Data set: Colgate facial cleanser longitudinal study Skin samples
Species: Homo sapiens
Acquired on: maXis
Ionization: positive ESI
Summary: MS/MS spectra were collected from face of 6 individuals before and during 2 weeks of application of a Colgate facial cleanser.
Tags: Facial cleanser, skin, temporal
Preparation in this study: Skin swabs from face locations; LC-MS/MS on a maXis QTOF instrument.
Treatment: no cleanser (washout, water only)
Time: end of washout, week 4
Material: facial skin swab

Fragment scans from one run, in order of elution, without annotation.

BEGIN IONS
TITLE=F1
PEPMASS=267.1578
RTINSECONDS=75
157.9116 97
168.0612 80
217.0771 87
226.0080 105
226.8984 112
243.0586 82
249.1413 202
267.1545 999
END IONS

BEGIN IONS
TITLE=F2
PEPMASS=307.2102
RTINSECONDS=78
119.0032 346
150.9693 892
153.0027 892
161.1360 999
223.1105 533
248.7966 240
252.8712 666
253.0536 746
261.2162 773
266.1418 706
305.1313 506
305.1993 719
END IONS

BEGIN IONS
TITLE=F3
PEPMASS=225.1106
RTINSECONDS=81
97.9681 789
109.0995 859
177.0542 841
178.0535 438
180.0659 999
184.9741 701
200.9949 719
END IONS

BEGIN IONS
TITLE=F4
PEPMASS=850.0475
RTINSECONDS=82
228.9129 59
236.9664 71
245.9385 57
299.9238 87
319.9312 77
359.9398 60
451.9460 125
471.9596 53
583.9627 75
675.9895 137
808.0032 999
808.9996 186
809.9956 70
850.0450 396
END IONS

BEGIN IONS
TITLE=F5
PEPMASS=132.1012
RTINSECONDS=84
113.9607 155
132.1010 999
END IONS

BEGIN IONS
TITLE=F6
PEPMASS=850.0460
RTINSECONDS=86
256.9638 61
299.9183 54
359.9393 55
409.9365 44
431.9408 68
532.9365 40
543.9603 61
563.9688 62
655.9748 77
675.9803 176
676.9886 40
807.9958 999
808.9936 175
850.0485 345
END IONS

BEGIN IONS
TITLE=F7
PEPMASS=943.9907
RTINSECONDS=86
202.0447 15
321.2533 49
322.0685 15
348.9406 62
426.9068 37
489.9727 51
566.9936 48
630.3647 17
643.0052 30
721.1662 31
737.2206 14
925.8466 11
940.9611 39
943.9957 999
END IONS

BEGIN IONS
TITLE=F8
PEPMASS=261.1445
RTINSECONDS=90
132.1003 999
132.8732 99
167.0821 372
189.1270 453
197.0275 163
198.1089 575
199.1076 157
209.1528 290
244.1108 534
259.0160 122
END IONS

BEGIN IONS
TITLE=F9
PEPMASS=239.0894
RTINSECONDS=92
81.0675 122
99.1248 41
135.0710 182
137.0960 109
164.0790 90
166.0929 92
199.0161 136
239.0898 999
END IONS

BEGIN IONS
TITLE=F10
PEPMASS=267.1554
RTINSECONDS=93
141.0125 428
153.0919 999
173.1348 938
183.0977 999
203.1341 979
226.0097 591
249.1494 713
END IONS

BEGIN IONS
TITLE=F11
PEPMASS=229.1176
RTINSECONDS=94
116.0685 716
118.0857 864
169.1140 999
172.1477 851
176.9733 634
183.1140 500
END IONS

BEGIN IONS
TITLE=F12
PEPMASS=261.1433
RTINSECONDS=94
86.0942 213
130.0486 280
132.1003 450
169.0895 207
178.9516 143
183.1299 210
189.0768 181
191.0918 210
198.1116 140
207.1360 140
244.1202 158
245.0966 210
259.2608 190
261.1403 999
END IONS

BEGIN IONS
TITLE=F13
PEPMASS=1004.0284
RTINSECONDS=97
628.7366 65
824.0233 79
833.7590 55
923.0273 69
943.9988 999
944.9920 295
945.9846 57
END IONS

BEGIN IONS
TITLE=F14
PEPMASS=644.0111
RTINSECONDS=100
209.1143 43
259.0295 115
310.6734 52
312.1885 112
327.1606 138
337.1017 98
346.8970 52
360.9253 112
387.2103 60
561.9796 152
577.0765 115
607.4952 57
644.0034 999
END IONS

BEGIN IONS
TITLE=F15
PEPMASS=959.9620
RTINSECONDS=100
83.0197 448
230.9184 723
350.9217 775
364.8118 525
380.8164 491
411.9544 319
449.9290 388
622.0406 258
693.9437 413
825.9746 413
843.9966 370
855.1707 284
869.1232 344
957.9971 999
END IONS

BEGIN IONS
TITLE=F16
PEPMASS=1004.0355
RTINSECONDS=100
183.0647 305
233.0817 179
285.2203 231
409.9983 148
413.1331 305
518.0238 218
554.8839 48
664.1920 79
847.0464 166
902.0300 166
921.9887 157
943.9899 999
944.1751 179
945.0066 441
END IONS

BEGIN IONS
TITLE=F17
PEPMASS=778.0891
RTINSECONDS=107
153.9900 88
188.9250 88
303.9049 77
314.8469 77
368.9734 115
429.9378 146
440.0009 92
475.0204 111
481.0117 86
561.9706 182
693.9857 999
694.0371 115
695.0128 188
736.0043 88
END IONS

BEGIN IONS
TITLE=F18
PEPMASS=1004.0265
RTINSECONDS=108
203.0300 146
466.8920 139
506.1469 146
657.9540 149
676.0295 153
678.9815 184
745.4341 173
763.3229 160
782.9760 163
790.0010 180
811.0688 177
839.9350 153
934.0798 253
943.9960 999
END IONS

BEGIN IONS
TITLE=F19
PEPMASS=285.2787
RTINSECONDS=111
109.0998 251
125.0939 198
127.1500 189
167.1433 92
174.8201 56
224.2091 127
225.0764 77
225.1119 195
249.1746 35
283.1059 177
283.1800 234
285.2820 999
END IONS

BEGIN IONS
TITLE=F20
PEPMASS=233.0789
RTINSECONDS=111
215.1464 135
233.0767 999
END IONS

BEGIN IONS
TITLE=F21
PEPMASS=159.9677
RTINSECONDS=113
97.9703 342
115.9832 172
141.0925 114
159.9699 999
END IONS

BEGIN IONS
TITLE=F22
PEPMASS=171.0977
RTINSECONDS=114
148.0150 75
171.0994 999
END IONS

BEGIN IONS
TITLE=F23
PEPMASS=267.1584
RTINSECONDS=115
86.0905 129
97.9675 177
127.0700 139
131.9760 88
147.0531 121
159.8785 88
167.1455 139
169.1952 163
233.2176 209
241.1057 94
243.0594 155
249.1422 204
250.1423 222
267.1615 999
END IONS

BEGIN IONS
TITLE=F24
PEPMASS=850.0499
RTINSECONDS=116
245.9401 41
266.9257 50
328.9636 45
431.9342 42
543.9670 61
563.9603 57
655.9698 66
675.9648 86
675.9941 95
807.9971 999
809.0027 230
850.0532 446
END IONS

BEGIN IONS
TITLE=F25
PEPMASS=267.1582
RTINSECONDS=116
159.0106 370
180.1068 400
187.1082 210
207.9918 710
210.0796 790
221.1020 550
225.0651 689
231.1434 670
244.0052 330
249.0738 670
265.1461 999
END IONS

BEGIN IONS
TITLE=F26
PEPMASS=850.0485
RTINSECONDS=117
234.9623 46
245.9359 44
299.9325 91
319.9333 123
357.9482 95
543.9626 97
583.9609 56
656.0379 60
675.9644 46
676.0103 90
808.0028 999
809.0098 169
810.0085 50
850.0475 546
END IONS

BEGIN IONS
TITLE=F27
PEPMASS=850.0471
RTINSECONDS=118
319.9354 52
339.9442 67
431.9425 56
543.9489 70
563.9600 46
655.9739 48
675.9881 138
695.9822 49
808.0069 999
809.0167 178
850.0457 394
END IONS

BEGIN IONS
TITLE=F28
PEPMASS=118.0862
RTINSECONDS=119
118.0854 999
118.1244 31
END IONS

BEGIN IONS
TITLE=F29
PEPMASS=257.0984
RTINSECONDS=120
163.0790 81
177.1647 82
185.0540 79
195.1009 107
220.2163 107
237.2277 75
238.2175 48
238.2368 89
255.1321 127
255.2292 37
257.0969 999
END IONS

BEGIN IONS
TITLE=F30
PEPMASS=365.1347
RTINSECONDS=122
89.0607 145
95.0646 194
210.1220 107
232.0683 125
233.0712 118
234.0721 163
295.1191 156
299.0983 105
317.0980 152
319.1837 123
361.2098 114
363.1656 254
363.2328 256
365.1395 999
END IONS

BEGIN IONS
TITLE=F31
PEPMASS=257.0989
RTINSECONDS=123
125.0933 125
130.0483 86
163.0735 59
173.1519 112
178.1698 118
196.1268 71
198.0742 35
201.1723 59
211.2212 109
238.1441 48
238.1796 65
238.2236 50
255.2188 29
257.0962 999
END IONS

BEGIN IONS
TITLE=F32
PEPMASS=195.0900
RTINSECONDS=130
89.0523 95
101.0574 79
110.0706 89
135.0788 119
141.1377 30
168.0741 94
169.1368 125
170.9722 85
171.0088 119
176.0696 72
179.0296 102
195.0884 999
END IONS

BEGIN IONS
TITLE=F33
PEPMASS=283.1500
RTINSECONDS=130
85.1012 139
95.0473 230
111.1112 159
155.9709 156
159.1127 144
176.9776 139
177.0836 141
240.1530 159
243.2277 171
255.1723 191
265.1512 166
266.1585 188
281.1377 164
283.1505 999
END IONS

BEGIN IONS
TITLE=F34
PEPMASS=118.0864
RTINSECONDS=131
94.0401 124
118.0867 999
END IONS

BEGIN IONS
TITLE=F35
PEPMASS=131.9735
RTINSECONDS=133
86.0944 999
113.9605 495
122.0207 288
END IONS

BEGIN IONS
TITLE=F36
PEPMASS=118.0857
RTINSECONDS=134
108.9613 102
118.0857 999
END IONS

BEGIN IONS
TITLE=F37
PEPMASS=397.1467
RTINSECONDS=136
185.0881 234
250.1022 385
294.1321 238
319.0585 238
323.1268 281
329.1278 234
333.1123 285
337.1053 242
338.1060 294
352.1804 285
377.2672 311
395.1877 337
395.2159 463
397.1437 999
END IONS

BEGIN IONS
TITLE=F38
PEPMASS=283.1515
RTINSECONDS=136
97.0976 167
100.0771 190
112.1194 204
125.0952 230
130.0527 176
167.0703 204
195.1019 216
197.1268 159
205.0900 258
225.2231 153
237.2156 165
265.1205 159
281.2011 165
283.1504 999
END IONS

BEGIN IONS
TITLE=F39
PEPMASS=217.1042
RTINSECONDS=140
111.0421 151
163.0758 182
173.0686 104
173.0860 156
217.1047 999
END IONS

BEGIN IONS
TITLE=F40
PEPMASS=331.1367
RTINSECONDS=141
149.0594 380
155.0779 59
165.0527 100
169.1239 101
171.0181 82
223.1189 76
252.2079 63
269.1018 68
269.1767 59
293.1295 68
297.1769 106
303.1744 59
329.1762 74
331.1357 999
END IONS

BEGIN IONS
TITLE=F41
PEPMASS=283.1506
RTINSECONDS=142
109.1024 77
143.1017 87
159.1183 55
197.1004 55
225.2231 38
243.1299 165
247.1332 48
259.0243 40
259.1150 73
265.1436 43
265.2531 127
267.1614 50
281.1329 322
283.1494 999
END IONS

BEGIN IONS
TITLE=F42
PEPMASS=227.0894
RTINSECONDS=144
83.0479 275
121.0977 210
149.0564 206
153.0948 152
155.0681 185
167.1231 174
170.0652 203
177.0507 40
202.9323 177
209.0742 43
209.1171 188
211.1694 123
227.0933 999
END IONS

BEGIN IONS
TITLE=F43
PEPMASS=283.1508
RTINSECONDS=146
95.0859 57
109.1027 51
131.0492 58
140.0527 67
160.1030 56
167.0714 66
184.9939 54
221.0970 45
243.2298 47
248.1369 48
264.1336 61
265.1425 58
281.2545 51
283.1505 999
END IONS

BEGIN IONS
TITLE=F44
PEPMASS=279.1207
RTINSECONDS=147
91.0509 85
95.0848 103
130.0649 147
161.0563 114
175.0585 168
220.0346 183
220.1221 116
234.1602 145
236.0978 139
239.0879 183
244.1634 137
261.0952 155
261.1319 150
279.1211 999
END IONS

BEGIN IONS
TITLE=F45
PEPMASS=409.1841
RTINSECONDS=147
124.0417 355
128.0691 257
137.0969 341
165.1302 364
169.9725 229
181.0520 266
209.0692 280
221.0929 201
250.0664 247
350.1780 299
368.1217 261
389.2059 238
392.1649 238
407.1831 999
END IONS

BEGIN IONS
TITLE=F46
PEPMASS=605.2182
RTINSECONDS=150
249.1128 74
250.1134 95
259.9971 80
281.2476 85
295.1145 94
297.1136 98
319.1078 101
337.1010 103
340.0892 103
343.1375 83
397.1892 88
471.2552 74
511.1331 124
605.2270 999
END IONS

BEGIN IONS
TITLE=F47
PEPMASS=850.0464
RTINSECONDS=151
171.1105 46
175.9855 43
245.9328 53
299.9286 62
451.9503 55
461.9990 47
523.9529 44
543.9626 79
564.9609 63
675.9764 119
677.9754 44
808.0023 999
809.0052 191
850.0478 544
END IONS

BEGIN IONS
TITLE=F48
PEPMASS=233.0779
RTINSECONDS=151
107.0473 177
111.0423 116
159.1137 82
214.1413 359
215.1262 142
217.0991 93
233.0805 999
END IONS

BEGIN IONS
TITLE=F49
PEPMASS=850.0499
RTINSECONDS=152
185.0838 61
226.9201 76
236.9600 88
298.1701 63
299.9256 78
340.9253 140
451.9460 65
543.9535 65
563.9982 89
675.9896 107
677.0008 77
808.0074 999
808.9904 177
850.0526 623
END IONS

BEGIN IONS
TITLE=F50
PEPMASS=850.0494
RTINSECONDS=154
297.9261 43
411.9377 52
431.9476 73
543.9736 42
563.9630 68
675.9824 69
807.9996 999
808.9977 109
850.0522 313
END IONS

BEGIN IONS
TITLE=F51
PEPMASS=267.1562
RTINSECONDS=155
92.0194 39
95.0837 44
121.1028 33
144.9640 37
156.0734 35
163.1456 45
171.1178 41
173.0621 33
177.1634 47
188.0723 33
249.1121 589
250.1180 131
265.1387 37
267.1537 999
END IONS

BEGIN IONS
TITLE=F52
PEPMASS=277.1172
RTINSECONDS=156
88.0737 104
99.9912 88
120.0824 344
166.0873 228
173.0843 124
212.1372 100
217.1044 78
231.1145 213
232.1203 170
241.0448 104
259.1059 104
260.1193 121
261.1491 86
277.1211 999
END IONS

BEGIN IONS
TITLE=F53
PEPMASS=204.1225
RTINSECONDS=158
158.1154 999
162.1048 254
204.1207 550
END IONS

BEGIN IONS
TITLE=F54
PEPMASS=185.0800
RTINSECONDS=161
127.9785 122
153.0560 427
154.0623 463
156.0749 93
166.0829 166
170.0559 773
181.1191 128
185.0786 999
END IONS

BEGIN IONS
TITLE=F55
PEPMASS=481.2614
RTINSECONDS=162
86.0979 27
111.0850 25
123.0409 20
157.0167 32
171.1520 25
239.0901 140
242.0871 22
266.1137 20
267.1606 145
297.1115 19
307.1561 21
464.2751 40
479.2372 31
481.2624 999
END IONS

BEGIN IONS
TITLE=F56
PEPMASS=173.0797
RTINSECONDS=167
109.1032 127
117.9546 140
150.0073 193
173.0787 999
END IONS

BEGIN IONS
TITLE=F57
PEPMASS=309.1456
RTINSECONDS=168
139.0474 85
151.0388 97
163.0380 78
167.1366 72
191.0294 77
203.0363 87
211.1393 98
211.9371 80
217.1220 81
249.0891 83
289.1531 85
293.2123 76
307.1512 305
309.1440 999
END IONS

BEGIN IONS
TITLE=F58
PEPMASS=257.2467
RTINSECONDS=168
103.0706 173
154.1312 170
160.0802 173
169.0594 129
174.1309 87
180.1498 44
187.1704 139
188.0667 97
240.1314 173
257.2473 999
END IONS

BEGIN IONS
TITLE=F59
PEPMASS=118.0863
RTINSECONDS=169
116.9677 172
117.9809 230
118.0480 192
118.0873 999
118.1219 379
END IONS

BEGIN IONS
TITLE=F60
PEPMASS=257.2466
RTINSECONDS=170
103.0781 247
110.1047 148
119.0845 185
157.1210 181
161.1320 181
176.1082 237
191.1383 56
209.0519 218
211.0835 148
221.0841 158
221.1145 102
237.2257 274
238.2258 409
257.2493 999
END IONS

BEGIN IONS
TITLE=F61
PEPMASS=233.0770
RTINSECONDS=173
131.9748 199
163.1138 179
173.0827 442
177.0972 226
210.0098 179
217.1056 999
233.0751 921
END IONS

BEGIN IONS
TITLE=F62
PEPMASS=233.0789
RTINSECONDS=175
95.0832 135
99.0909 48
111.0400 272
119.0901 221
162.0896 148
173.0785 412
175.0947 124
215.1224 186
217.1041 450
218.1120 172
228.9775 210
233.0776 999
END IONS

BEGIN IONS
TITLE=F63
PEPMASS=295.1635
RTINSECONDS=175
89.0638 214
133.0690 132
139.0465 346
145.0640 196
183.0776 209
187.1123 139
188.1106 186
217.1807 134
233.0896 181
235.0913 248
273.0469 199
273.0751 142
293.1329 263
295.1597 999
END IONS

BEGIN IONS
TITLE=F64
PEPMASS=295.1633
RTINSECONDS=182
95.0825 94
111.1183 139
116.0773 89
119.0837 107
121.0399 123
165.0725 83
167.0663 76
225.1516 160
233.0780 79
237.2209 107
247.0750 99
249.1523 81
267.1316 96
295.1597 999
END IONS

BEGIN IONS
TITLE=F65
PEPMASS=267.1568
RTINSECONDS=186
107.0868 74
109.1017 58
152.9914 56
165.0186 82
173.0595 88
191.1160 66
197.2278 67
209.0046 75
209.1161 63
222.1451 70
245.0688 62
249.1432 117
263.0852 75
267.1557 999
END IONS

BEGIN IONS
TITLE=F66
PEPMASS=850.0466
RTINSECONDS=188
175.9841 105
299.9261 137
317.9338 75
411.9405 116
439.9953 95
451.9469 134
543.9657 96
563.9818 79
655.9727 165
675.9862 219
696.0197 83
807.9989 999
809.0037 294
850.0447 665
END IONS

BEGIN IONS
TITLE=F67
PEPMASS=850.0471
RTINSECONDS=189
164.9598 80
191.1046 63
227.1290 61
236.9588 69
359.9459 85
451.9619 72
543.9629 95
655.9761 83
675.9759 249
676.9795 63
790.9984 75
808.0021 999
809.0054 254
850.0505 347
END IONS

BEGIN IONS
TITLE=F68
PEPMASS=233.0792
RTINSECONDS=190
89.0204 184
117.9958 210
137.1268 170
146.9723 153
175.0286 98
175.0824 147
189.9970 115
192.1828 219
197.1485 147
211.0932 210
215.1274 268
217.1082 262
233.0768 999
END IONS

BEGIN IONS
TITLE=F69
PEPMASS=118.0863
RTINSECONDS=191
117.1034 165
117.9760 193
118.0524 170
118.0857 999
118.1255 265
END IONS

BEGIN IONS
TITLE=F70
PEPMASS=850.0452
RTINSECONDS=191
245.9317 105
299.9319 48
359.9431 42
391.9323 62
451.9497 110
563.9676 87
583.9837 60
675.9833 114
676.9999 47
808.0014 999
809.0146 133
810.0223 46
850.0479 382
END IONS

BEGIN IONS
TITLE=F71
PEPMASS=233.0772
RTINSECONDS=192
169.0778 100
169.1255 161
193.0849 146
204.9425 128
215.1257 263
217.1037 36
233.0786 999
END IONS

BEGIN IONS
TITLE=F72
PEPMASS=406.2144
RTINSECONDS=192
117.0911 939
133.0844 579
167.0668 859
181.0850 539
226.0768 679
227.1424 549
238.1213 999
286.1814 519
300.0911 989
315.2310 619
343.1663 579
345.1690 619
371.2177 539
375.1606 899
END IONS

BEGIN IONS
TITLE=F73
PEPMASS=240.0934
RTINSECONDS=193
119.0912 730
123.1193 509
165.0882 288
171.1203 567
182.1526 471
194.1153 471
205.9329 999
223.1342 548
END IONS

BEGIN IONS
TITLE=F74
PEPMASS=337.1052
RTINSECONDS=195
139.0441 48
144.9551 46
145.0961 58
181.0508 49
211.1287 53
237.0690 44
251.1376 42
264.9937 70
267.0873 55
282.1806 64
310.1742 46
321.2007 50
335.2257 47
337.1022 999
END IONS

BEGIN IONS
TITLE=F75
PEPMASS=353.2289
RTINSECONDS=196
99.0434 54
153.0501 51
166.0351 67
177.1343 55
180.1610 55
181.1380 51
267.0603 58
279.1227 56
317.1967 51
324.0393 59
335.2138 89
351.1672 88
351.2123 150
353.2273 999
END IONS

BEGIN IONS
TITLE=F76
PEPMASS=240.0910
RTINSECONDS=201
84.0882 670
147.9960 545
198.1524 500
240.0930 999
END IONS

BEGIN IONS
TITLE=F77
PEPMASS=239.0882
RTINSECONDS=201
93.0620 68
109.0927 42
133.0945 62
155.0865 102
172.9957 122
175.1112 67
216.9026 85
234.0694 68
239.0891 999
END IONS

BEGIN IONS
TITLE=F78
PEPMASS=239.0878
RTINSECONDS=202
83.0847 56
139.9626 54
165.0862 66
193.9303 51
219.8860 52
221.1137 54
221.1454 18
221.1837 14
223.2085 61
239.0894 999
END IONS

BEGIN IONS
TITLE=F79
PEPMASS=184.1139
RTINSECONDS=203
97.9665 168
98.9609 192
125.0599 217
131.9751 286
137.9668 269
147.1275 238
156.1437 395
159.9663 192
160.9779 234
161.0981 238
162.1049 339
163.1143 189
179.1061 210
184.1157 999
END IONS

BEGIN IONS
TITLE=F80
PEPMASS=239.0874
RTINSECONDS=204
96.0839 69
97.1058 150
105.0312 103
151.1426 44
179.0731 49
182.0751 93
220.1726 68
239.0871 999
END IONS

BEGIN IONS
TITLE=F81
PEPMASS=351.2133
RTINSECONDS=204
127.0770 53
165.0376 35
195.1109 28
225.0845 30
235.0914 60
293.0889 38
315.1685 42
333.2050 104
335.1797 33
338.1228 41
345.2120 32
348.9929 35
349.2014 69
351.2117 999
END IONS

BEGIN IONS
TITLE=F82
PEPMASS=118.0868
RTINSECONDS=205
117.1441 71
118.0850 999
118.1192 103
END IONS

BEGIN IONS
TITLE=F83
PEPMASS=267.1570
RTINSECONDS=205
149.0939 78
162.0681 118
172.1482 51
205.1204 123
209.1156 88
231.1312 51
247.0959 56
248.1713 59
249.1502 259
250.1898 64
265.1443 59
267.1551 999
END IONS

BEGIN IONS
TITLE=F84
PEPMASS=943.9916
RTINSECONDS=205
143.0846 255
247.1340 251
253.0834 182
270.1100 199
281.1387 189
313.1021 248
321.1114 195
506.2564 172
524.2435 199
627.1365 192
728.2676 172
803.1179 225
903.0020 195
943.9784 999
END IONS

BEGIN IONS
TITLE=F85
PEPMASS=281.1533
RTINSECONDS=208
88.0731 381
97.0613 494
101.0518 494
107.0462 595
117.0673 452
133.0646 589
137.1286 440
159.0823 386
171.1375 458
181.0473 785
187.1057 999
238.0833 523
249.0955 398
262.1319 737
END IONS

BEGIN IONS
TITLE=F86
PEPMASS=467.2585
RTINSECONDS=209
89.0563 183
93.0655 183
170.9541 205
195.1430 167
210.0771 215
249.1342 170
251.1303 307
252.1260 172
308.1536 200
325.1541 180
339.0889 175
430.1802 205
465.2294 289
467.2585 999
END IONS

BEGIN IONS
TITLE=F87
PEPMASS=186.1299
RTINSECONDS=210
159.1120 152
163.1143 999
170.0552 115
181.1272 405
181.9449 92
182.1259 44
186.1301 357
END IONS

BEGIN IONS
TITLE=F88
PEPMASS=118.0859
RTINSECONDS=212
98.9825 106
118.0875 999
END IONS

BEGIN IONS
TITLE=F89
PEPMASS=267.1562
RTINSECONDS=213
97.0616 127
100.0466 70
109.0986 96
122.9871 77
127.0760 49
157.9295 25
168.0632 90
247.0332 54
249.1176 55
249.1512 178
251.2410 71
256.9680 34
265.1457 100
267.1543 999
END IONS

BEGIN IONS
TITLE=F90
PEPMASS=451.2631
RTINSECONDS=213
81.0687 114
151.0408 126
167.1069 126
233.0952 119
239.0938 118
281.1414 130
291.1562 133
303.0869 130
389.1803 125
403.1465 142
431.2368 177
435.2857 249
449.2595 469
451.2638 999
END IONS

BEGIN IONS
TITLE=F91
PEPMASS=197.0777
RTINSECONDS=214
99.0426 146
175.4474 43
197.0811 999
END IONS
